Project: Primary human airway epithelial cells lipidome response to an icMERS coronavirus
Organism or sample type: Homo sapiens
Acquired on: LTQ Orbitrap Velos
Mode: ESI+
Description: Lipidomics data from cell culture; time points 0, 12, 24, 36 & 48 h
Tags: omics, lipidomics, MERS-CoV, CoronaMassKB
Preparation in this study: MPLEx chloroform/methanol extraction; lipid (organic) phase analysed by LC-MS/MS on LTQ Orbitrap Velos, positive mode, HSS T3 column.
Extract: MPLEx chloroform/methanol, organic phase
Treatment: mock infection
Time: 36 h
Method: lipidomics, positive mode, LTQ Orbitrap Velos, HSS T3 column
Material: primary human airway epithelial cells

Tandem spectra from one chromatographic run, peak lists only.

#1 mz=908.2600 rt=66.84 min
M (5-20%): 222.0835, 223.0801, 226.0416, 227.0371, 240.0940, 282.0511, 283.0474, 286.0084, 287.0052, 300.0616, 342.0170, 343.0146, 344.9739, 415.0353, 416.0336, 417.0316, 418.9941, 430.0878
S (20-50%): 167.0547, 281.0498, 285.0089, 301.0575, 341.0161, 356.0692, 360.0275, 361.0247, 429.0875, 431.0855
Vs (50-100%): 149.0443, 221.0834, 225.0420, 239.0939, 299.0606, 355.0688, 357.0656, 359.0270

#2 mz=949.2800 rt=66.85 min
M (5-20%): 435.3758, 496.4718, 552.0225, 567.8611, 585.6227, 595.6187, 609.5729, 611.7138, 619.7102, 635.7204, 649.2977, 710.7814, 730.2817, 755.7981, 756.9716, 765.9088, 788.7961, 805.8801, 808.8075, 850.0880, 862.8149, 863.7073, 864.8438, 868.0774, 889.1954, 889.9652, 895.2562, 904.8466, 913.7972, 918.7412, 920.2330, 921.2240, 922.8921, 932.8446
S (20-50%): 930.8385
Vs (50-100%): 931.9895

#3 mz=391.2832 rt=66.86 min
W (0-5%): 373.4099
S (20-50%): 113.0780, 166.9862, 261.0161
Vs (50-100%): 149.0285, 279.1260

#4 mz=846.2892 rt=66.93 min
W (0-5%): 185.0759, 207.0308, 209.0120, 227.0219, 285.0092, 313.1132, 358.9953, 611.2753, 710.8339
M (5-20%): 167.0549, 355.0695, 369.1209
S (20-50%): 281.0507, 295.1026, 299.0606
Vs (50-100%): 149.0444, 184.0728, 221.0838, 225.0423, 239.0943

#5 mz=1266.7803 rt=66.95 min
M (5-20%): 561.9410, 566.9297, 613.2630, 624.8330, 653.6355, 667.7307, 679.3880, 706.5336, 798.7312, 830.1780, 955.1154, 985.8746, 1013.0186, 1039.0260, 1134.2097, 1193.6292, 1203.1479, 1206.8877, 1210.0797, 1231.3286
S (20-50%): 608.8674, 657.3187, 664.2549, 681.6259, 895.8835, 982.8949, 1106.3430, 1162.1638, 1208.3071, 1217.3177, 1223.1372, 1232.7638
Vs (50-100%): 1107.0717, 1249.6841, 1250.3636, 1251.2023

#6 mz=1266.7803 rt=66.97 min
M (5-20%): 441.3602, 585.5938, 625.4428, 632.6519, 654.6831, 656.6047, 659.0332, 660.0178, 661.5295, 664.0917, 684.7308, 732.1074, 904.8779, 934.2388, 1037.8179, 1081.0399, 1104.3646, 1133.4470, 1165.2358, 1187.9697, 1206.3120, 1207.3405, 1208.9286, 1221.9777, 1231.5167, 1234.8918, 1248.3405, 1256.2690
S (20-50%): 606.7164, 607.7286, 680.7606, 681.9122, 916.2650
Vs (50-100%): 605.8278, 1105.9785, 1249.2106

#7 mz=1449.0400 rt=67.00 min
M (5-20%): 573.5300, 574.6257, 577.5938, 578.6738, 603.6378, 827.4269, 828.5264, 829.6144, 848.6129, 850.7131, 856.6039, 857.7286, 859.3882, 876.6150, 901.6222, 1192.9139, 1194.9814, 1431.1230
S (20-50%): 575.6181, 601.5455, 845.5970, 846.6349, 847.5535, 853.4983, 854.6171, 855.6375, 871.5798, 877.6306, 881.5687, 899.5352, 900.6127
Vs (50-100%): 849.5592, 872.5658, 873.6241, 874.6094, 875.5432

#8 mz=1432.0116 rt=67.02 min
M (5-20%): 543.4000, 576.7512, 589.9043, 822.2162, 826.5031, 854.5692, 855.8440, 858.8489, 897.9336, 1146.1584, 1164.9937, 1188.8119, 1192.5253, 1219.2900, 1332.7109, 1345.0504, 1371.4849, 1375.8872, 1388.5067
S (20-50%): 773.0941, 825.6616, 828.7601, 831.4988, 837.7322, 852.7145, 867.5934, 871.7158, 885.7231, 1346.9760, 1351.2369, 1372.5096, 1399.4645, 1414.6542
Vs (50-100%): 839.7073, 857.7500, 1414.0404

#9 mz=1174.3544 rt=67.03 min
W (0-5%): 547.4941, 581.7428, 892.8519, 1124.8020, 1129.1000, 1158.2671
M (5-20%): 904.4271, 1157.2146
S (20-50%): 1125.8636
Vs (50-100%): 1126.5232

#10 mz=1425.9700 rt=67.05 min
W (0-5%): 805.5703, 821.5145, 824.6141, 831.6509, 833.6913, 852.4630, 859.5997, 879.6378
M (5-20%): 576.5878, 822.6844, 878.5536
S (20-50%): 549.5729, 575.5890, 577.5995, 603.6285, 850.5818
Vs (50-100%): 823.5507, 849.5635, 851.5662, 877.5804

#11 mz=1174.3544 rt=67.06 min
W (0-5%): 570.5852, 571.5422, 612.6257, 903.4171, 921.7167, 1111.1959, 1126.1412
M (5-20%): 922.7903, 1156.3994
Vs (50-100%): 1125.3795

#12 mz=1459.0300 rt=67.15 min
M (5-20%): 575.6273, 589.5679, 603.8595, 731.4469, 744.8454, 837.9969, 839.6887, 856.9827, 857.6335, 858.7008, 865.6543, 872.8756, 875.5977, 876.5134, 912.5352, 934.7046, 994.1998, 1177.8142, 1336.2496, 1398.2266, 1402.9004, 1412.4945, 1442.2728, 1444.1908, 1448.1107
S (20-50%): 605.6185, 849.5894, 853.5553, 859.5801, 867.5625, 881.6696, 884.6309, 899.7194, 1441.4668
Vs (50-100%): 871.4076, 885.6283

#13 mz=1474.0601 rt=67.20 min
W (0-5%): 576.6249, 717.5897, 745.5165, 873.5657, 897.6353, 898.5930, 1191.9382, 1456.1443
M (5-20%): 575.6125, 603.6167, 854.6045, 872.5941, 882.5775, 900.5791
Vs (50-100%): 853.5396, 871.5643, 881.5553, 899.6095

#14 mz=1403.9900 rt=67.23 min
M (5-20%): 548.5770, 553.7224, 616.6990, 733.7787, 736.6145, 816.9788, 837.6799, 842.6509, 843.6886, 852.9008, 854.1118, 857.6938, 863.5867, 872.7673, 950.1282, 965.2174, 974.1318, 1018.0503, 1046.2664, 1070.9510, 1081.2883, 1098.2592, 1187.1929, 1242.4960, 1277.3087, 1340.2954, 1387.2128
S (20-50%): 826.7950, 991.9939, 1148.1188, 1342.2032, 1344.3885, 1361.1298, 1374.4714, 1385.3069
Vs (50-100%): 1386.4121

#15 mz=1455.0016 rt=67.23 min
W (0-5%): 97.1013, 121.1007, 123.1160, 135.1166, 176.9908, 258.9601, 266.2540, 295.2857, 358.1858, 579.5051, 607.5447, 686.0529, 842.3845, 882.8024, 1011.2897, 1056.0626, 1159.9414, 1233.5435, 1237.9249, 1268.7446, 1297.4293, 1370.6267
M (5-20%): 95.0852, 256.9575, 265.2516, 275.9721, 575.5039, 578.5109, 603.5317, 605.5383, 606.5441
S (20-50%): 276.9728, 576.5045, 577.5071, 604.5367
Vs (50-100%): 274.9685

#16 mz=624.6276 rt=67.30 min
W (0-5%): 95.0853, 252.2678, 264.2681, 265.2519, 268.2710, 270.2784, 324.3368, 588.6069
M (5-20%): 606.6155
Vs (50-100%): 282.2785, 300.2892, 368.3879, 624.6196

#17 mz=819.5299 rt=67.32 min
W (0-5%): 721.8644
M (5-20%): 322.0090, 634.7006, 801.0775, 801.9302, 802.6608
Vs (50-100%): 445.5389, 463.5084

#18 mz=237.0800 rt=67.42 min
W (0-5%): 152.9889
M (5-20%): 134.9783, 237.0826
S (20-50%): 116.9678
Vs (50-100%): 195.0357

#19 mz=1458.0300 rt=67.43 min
M (5-20%): 914.4583
S (20-50%): 577.6199, 603.7075, 606.7920, 621.3654, 836.7959, 837.6555, 838.8030, 843.4802, 851.5487, 853.7297, 857.3234, 864.6532, 879.7007, 883.7168, 897.5986, 1147.6641, 1203.9568, 1253.7272, 1288.1586, 1328.2687, 1329.8406, 1334.4641, 1342.5005, 1373.8796, 1399.2690
Vs (50-100%): 605.6292, 854.5582, 855.7904, 865.5887, 877.7144, 880.7673, 881.8068, 1326.4828, 1395.4064, 1440.1254

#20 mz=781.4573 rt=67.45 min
W (0-5%): 293.3544, 392.4156, 408.0996, 597.6753, 598.6466, 723.7775, 724.6213, 725.6642, 734.7673, 737.6484, 738.8481, 739.8569
M (5-20%): 340.0076, 390.4171, 391.2835, 721.4695, 722.5751, 746.0839, 762.7261
S (20-50%): 389.4228, 746.7871, 763.7467, 764.6279
Vs (50-100%): 407.4359

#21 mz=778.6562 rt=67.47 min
W (0-5%): 731.6453
M (5-20%): 743.0579, 760.6918, 761.6134
Vs (50-100%): 743.7111

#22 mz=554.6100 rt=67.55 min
W (0-5%): 300.3259, 301.3296, 552.6163
M (5-20%): 298.3380, 535.6014, 536.6051
S (20-50%): 296.3313, 297.3345
Vs (50-100%): 554.6140

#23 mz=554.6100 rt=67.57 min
W (0-5%): 536.9246
Vs (50-100%): 535.9428

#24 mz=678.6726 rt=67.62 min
W (0-5%): 323.3452, 366.4127, 618.6180, 621.7813, 642.9210, 643.8491
M (5-20%): 380.3604
S (20-50%): 661.6436
Vs (50-100%): 660.7714

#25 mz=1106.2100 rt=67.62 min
W (0-5%): 296.3310, 297.3325
S (20-50%): 552.6060, 554.6125
Vs (50-100%): 553.6092

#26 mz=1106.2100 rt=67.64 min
Vs (50-100%): 552.8142, 553.7310, 554.7439

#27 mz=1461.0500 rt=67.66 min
M (5-20%): 575.9901, 576.6804, 685.8363, 732.5936, 733.5750, 813.3271, 836.7765, 840.7504, 841.6149, 853.6521, 854.6210, 859.4807, 860.6700, 866.3870, 867.7329, 869.5940, 872.6445, 878.7849, 898.6573, 899.5947, 1007.1534, 1299.8879, 1371.4886, 1385.4084, 1401.3314, 1442.4128
S (20-50%): 849.6781, 857.5522, 868.6304, 871.6516, 885.5765, 886.5066, 900.5829, 1443.7605
Vs (50-100%): 887.6512, 1375.9717

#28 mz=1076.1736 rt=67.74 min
W (0-5%): 300.3252
M (5-20%): 268.2993, 506.5647, 534.5961
S (20-50%): 296.3304
Vs (50-100%): 524.5756, 552.6064

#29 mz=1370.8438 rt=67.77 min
M (5-20%): 345.1187, 563.4787, 604.6915, 735.6227, 761.5425, 767.4943, 771.8934, 784.8412, 808.0367, 824.2379, 825.5114, 835.0040, 850.5165, 871.7183, 889.9120, 898.7902, 932.8549, 937.9844, 1034.0745, 1070.7889, 1114.0138, 1132.1084, 1155.1559, 1233.0004, 1241.1621, 1286.4386, 1312.4065, 1318.9189, 1335.8007
S (20-50%): 768.7676, 1294.4760, 1310.5686, 1313.5671, 1354.9646
Vs (50-100%): 823.5938, 1354.1281

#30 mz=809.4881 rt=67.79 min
W (0-5%): 750.6458, 791.2662
M (5-20%): 339.9748
S (20-50%): 417.5057, 792.4161
Vs (50-100%): 435.4620

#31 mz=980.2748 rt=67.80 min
W (0-5%): 209.0114, 223.0634, 227.0211, 283.0293, 324.9865, 326.9651, 342.9968, 460.9523, 503.1073
M (5-20%): 295.1028, 400.9835, 418.9942, 475.0020
S (20-50%): 167.0550, 239.0943, 285.0089, 341.0168, 344.9758, 415.0353, 429.0877
Vs (50-100%): 149.0445, 221.0838, 225.0423, 281.0504, 299.0609, 355.0692, 359.0276

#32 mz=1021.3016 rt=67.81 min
M (5-20%): 338.3518, 408.4264, 524.6360, 566.8906, 614.7491, 628.7158, 632.4628, 656.6628, 697.7501, 705.6063, 710.7593, 719.7384, 739.8871, 771.9376, 783.8706, 834.7369, 880.0739, 912.2155, 923.8751, 944.3057, 959.2535, 977.1577
S (20-50%): 460.6504, 663.7843, 697.0498, 754.7729, 961.2874, 961.9956, 978.0057
Vs (50-100%): 552.7531, 553.7628, 613.6879, 630.8091, 658.6871, 1003.0842, 1004.1876

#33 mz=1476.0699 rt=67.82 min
W (0-5%): 599.4931, 602.4854, 604.6526, 629.6505, 745.6320, 857.5570, 1192.6562, 1416.3169
M (5-20%): 575.6338, 576.5531, 577.6082, 627.7526, 847.6914, 856.7153, 874.5684, 876.7074, 877.6152, 903.7358, 1193.8995, 1402.1807
S (20-50%): 601.6161, 603.7006, 849.6716, 853.5760, 854.5918, 855.6044, 871.6110, 872.5166, 881.5272, 882.6250, 883.6703, 900.5652
Vs (50-100%): 873.5597, 875.6638, 899.5544, 901.6324

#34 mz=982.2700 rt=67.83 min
M (5-20%): 150.0429, 151.0415, 222.0844, 223.0799, 226.0427, 227.0378, 240.0950, 282.0504, 283.0476, 286.0083, 287.0060, 301.0575, 342.0164, 343.0169, 345.9759, 356.0706, 357.0655, 402.9801, 415.0359, 417.0345, 418.9942
S (20-50%): 167.0549, 239.0942, 281.0506, 285.0085, 300.0611, 341.0162, 344.9756, 355.0690, 360.0280, 361.0249
Vs (50-100%): 149.0444, 221.0839, 225.0423, 299.0609, 359.0276

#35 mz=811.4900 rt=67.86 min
W (0-5%): 751.5911, 753.6599, 764.5571, 791.8851, 792.9095, 795.1772
M (5-20%): 339.9211, 341.0115, 342.0602, 752.6521
S (20-50%): 418.4837, 419.4560, 793.7064
Vs (50-100%): 417.4933, 435.4606, 436.4760, 437.4889, 794.5117

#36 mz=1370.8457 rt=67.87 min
M (5-20%): 374.3585, 758.6326, 811.9059, 946.2819, 1007.2542, 1067.7192, 1119.0404, 1155.1685, 1208.1494, 1336.0819
S (20-50%): 457.7452, 539.2963, 548.7178, 549.7644, 576.5898, 768.2787, 822.7458, 845.4517, 850.7114, 924.9019, 1027.9308, 1067.0999, 1100.3749, 1253.4109, 1257.0898, 1268.7598, 1285.9912, 1309.3018, 1311.1349, 1313.0575, 1321.7278, 1322.5753, 1325.5542, 1327.2456, 1352.2761
Vs (50-100%): 1353.3215

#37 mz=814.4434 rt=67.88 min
W (0-5%): 185.1235, 311.3124, 364.4002, 390.3680, 392.2997, 423.4898, 451.4175, 491.5180, 517.5350, 519.5809, 543.5203, 545.5250, 547.5002, 571.6384, 573.6159, 599.5786, 607.7667, 628.9905, 630.3453, 673.6174, 715.6305, 716.7936, 725.8218, 727.5841, 751.9919, 754.8308, 756.8245, 778.9988, 779.9197, 795.9020
M (5-20%): 184.0531, 629.6326, 796.8751, 797.8083
Vs (50-100%): 814.4381

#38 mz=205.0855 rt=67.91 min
W (0-5%): 116.0841, 123.0861, 128.0760, 168.7947
M (5-20%): 148.1491, 177.1703, 188.1743
S (20-50%): 163.1760, 164.1096, 187.2213
Vs (50-100%): 149.0543

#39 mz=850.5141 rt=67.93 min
W (0-5%): 423.3464, 468.9818, 565.5754, 569.4243, 577.6605, 593.8506, 597.4315, 665.6938, 683.5669, 765.9348, 787.9044, 789.9048, 822.9341, 839.7109
M (5-20%): 551.6318, 563.7115, 575.6571, 579.5970, 591.5800, 594.5597, 654.5436, 667.6204, 677.7140, 709.7113, 746.6368, 763.6321, 790.5974, 791.5415, 792.7910, 794.4094, 807.5762, 815.8204, 832.1874, 833.9216
S (20-50%): 833.0217
Vs (50-100%): 576.5748

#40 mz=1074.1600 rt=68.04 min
M (5-20%): 392.2988, 470.3843, 471.5572, 485.4836, 488.4837, 514.4897, 518.5007, 524.7463, 550.7034, 602.5926, 629.8264, 630.6132, 716.8837, 717.8766, 790.8519, 817.7578, 833.8538, 939.1714, 950.8782, 971.7815, 986.0848, 998.2639, 1000.0220, 1013.9806, 1014.9617, 1015.8018, 1031.9358, 1038.0947, 1055.2223, 1058.1460
S (20-50%): 487.5179, 522.6784, 1057.0598
Vs (50-100%): 490.3890, 552.6428, 1056.1799
